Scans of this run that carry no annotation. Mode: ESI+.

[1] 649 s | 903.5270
601.516 [14] | 602.521 [25] | 603.532 [71] | 604.537 [100] | 605.546 [17]
606.551 [20] | 886.791 [9]

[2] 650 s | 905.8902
576.505 [13] | 578.521 [12] | 603.530 [73] | 604.534 [95] | 605.546 [76]
606.549 [100] | 607.565 [30] | 608.564 [44] | 632.567 [24] | 888.806 [16]

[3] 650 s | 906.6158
603.532 [37] | 604.535 [90] | 605.541 [100] | 606.550 [93] | 607.554 [87]
608.567 [26] | 609.570 [24] | 632.567 [10] | 633.572 [14] | 889.809 [10]

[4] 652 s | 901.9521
184.073 [10] | 599.501 [3] | 600.504 [7] | 601.517 [49] | 602.520 [100]
603.531 [29] | 604.535 [52] | 884.774 [23]

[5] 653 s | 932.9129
602.520 [21] | 603.529 [48] | 604.537 [22] | 605.545 [57] | 631.562 [64]
632.568 [39] | 633.575 [100] | 634.583 [25] | 635.587 [32] | 915.825 [17]

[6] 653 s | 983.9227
599.500 [32] | 600.504 [47] | 601.516 [11] | 602.520 [16] | 683.594 [15]
684.597 [34] | 685.610 [46] | 686.613 [100] | 688.626 [10] | 966.851 [68]

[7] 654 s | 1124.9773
569.453 [5] | 575.503 [6] | 577.514 [5] | 601.516 [8] | 603.532 [5]
825.692 [19] | 827.709 [10] | 851.710 [46] | 853.720 [7] | 1124.973 [100]

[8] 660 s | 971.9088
599.501 [32] | 600.505 [53] | 601.516 [8] | 602.520 [10] | 671.592 [8]
672.598 [20] | 673.610 [49] | 674.612 [100] | 676.633 [8] | 954.851 [49]

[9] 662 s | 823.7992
523.471 [15] | 524.469 [20] | 549.484 [46] | 550.487 [100] | 551.500 [11]
552.505 [33] | 577.524 [6] | 578.520 [32] | 750.710 [8]

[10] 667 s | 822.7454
523.469 [17] | 549.485 [68] | 551.501 [22] | 565.551 [2] | 566.558 [6]
577.516 [27] | 822.748 [100]

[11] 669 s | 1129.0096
573.486 [16] | 575.502 [20] | 577.516 [15] | 599.502 [13] | 601.514 [7]
603.530 [7] | 829.725 [11] | 831.741 [6] | 855.741 [63] | 1129.006 [100]

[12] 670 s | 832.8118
184.070 [5] | 535.542 [72] | 559.541 [44] | 561.555 [9] | 575.506 [6]
575.573 [3] | 589.595 [8] | 691.640 [3] | 717.671 [19] | 832.802 [100]

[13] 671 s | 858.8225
184.073 [69] | 559.544 [34] | 561.483 [4] | 561.557 [66] | 563.573 [6]
585.552 [5] | 587.575 [8] | 673.617 [4] | 841.798 [11] | 858.821 [100]

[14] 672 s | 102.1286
57.075 [1] | 58.068 [12] | 60.048 [25] | 60.084 [43] | 72.082 [2]
74.098 [10] | 102.129 [100]

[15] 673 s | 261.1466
98.977 [100] | 99.979 [39] | 101.950 [23] | 141.006 [20] | 158.998 [29]
159.033 [43] | 159.999 [51] | 160.037 [76] | 201.059 [32] | 219.119 [34]

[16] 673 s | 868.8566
184.073 [8] | 571.471 [6] | 573.487 [3] | 597.488 [3] | 599.500 [3]
795.759 [4] | 809.582 [3] | 851.695 [4] | 853.810 [3] | 868.861 [100]

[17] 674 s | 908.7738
551.501 [5] | 563.573 [4] | 579.533 [5] | 606.552 [3] | 607.563 [28]
609.568 [2] | 626.526 [2] | 635.596 [16] | 663.631 [1] | 908.772 [100]

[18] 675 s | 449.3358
59.064 [39] | 88.112 [3] | 102.126 [1] | 265.171 [6] | 362.219 [5]
366.246 [10] | 449.341 [100]

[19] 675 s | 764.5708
102.129 [11] | 184.076 [3] | 579.507 [1] | 579.539 [5] | 623.457 [1]
623.497 [12] | 706.526 [2] | 729.387 [2] | 746.495 [2] | 764.570 [100]

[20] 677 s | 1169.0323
587.495 [5] | 589.515 [5] | 601.512 [6] | 603.530 [4] | 613.509 [7]
867.749 [3] | 869.748 [19] | 871.774 [5] | 895.769 [24] | 1169.033 [100]

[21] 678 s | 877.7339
575.499 [7] | 576.503 [14] | 577.518 [59] | 578.521 [100] | 579.530 [7]
580.536 [9] | 603.532 [35] | 604.536 [73] | 606.547 [3] | 860.777 [4]

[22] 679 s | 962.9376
576.503 [72] | 577.509 [67] | 605.539 [38] | 661.604 [39] | 662.613 [49]
663.620 [87] | 664.630 [60] | 665.633 [74] | 688.629 [66] | 689.634 [100]

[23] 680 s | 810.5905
184.074 [4] | 264.270 [5] | 536.555 [5] | 537.547 [6] | 627.522 [6]
630.614 [7] | 751.503 [6] | 751.532 [5] | 792.676 [16] | 810.593 [100]

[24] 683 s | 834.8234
519.510 [12] | 533.528 [5] | 535.542 [26] | 537.488 [4] | 561.483 [6]
561.557 [26] | 563.572 [49] | 575.502 [6] | 577.588 [6] | 834.821 [100]

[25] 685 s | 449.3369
59.064 [64] | 88.111 [12] | 89.118 [4] | 102.129 [4] | 348.194 [19]
366.187 [23] | 449.341 [100]

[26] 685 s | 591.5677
59.063 [1] | 71.087 [1] | 127.153 [1] | 200.243 [2] | 293.285 [1]
309.039 [1] | 591.569 [100]

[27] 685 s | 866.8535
551.510 [10] | 565.542 [19] | 566.519 [8] | 579.538 [11] | 593.537 [6]
593.584 [100] | 661.612 [9] | 683.593 [30] | 807.585 [38] | 849.824 [9]

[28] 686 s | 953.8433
536.436 [1] | 599.505 [1] | 622.290 [1] | 712.620 [1] | 835.620 [1]
846.541 [2] | 895.680 [1] | 895.707 [2] | 936.796 [1] | 953.841 [100]

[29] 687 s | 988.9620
577.517 [15] | 603.531 [36] | 605.547 [42] | 631.563 [3] | 661.605 [7]
687.625 [47] | 689.640 [100] | 691.654 [6] | 715.656 [21] | 971.888 [8]

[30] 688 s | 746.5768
184.073 [16] | 339.292 [1] | 605.547 [37] | 631.566 [4] | 746.584 [100]

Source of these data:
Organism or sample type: Mus musculus
Health: diabetic
Material: sciatic nerve
Genotype: db/db
Enos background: +/+
Dataset: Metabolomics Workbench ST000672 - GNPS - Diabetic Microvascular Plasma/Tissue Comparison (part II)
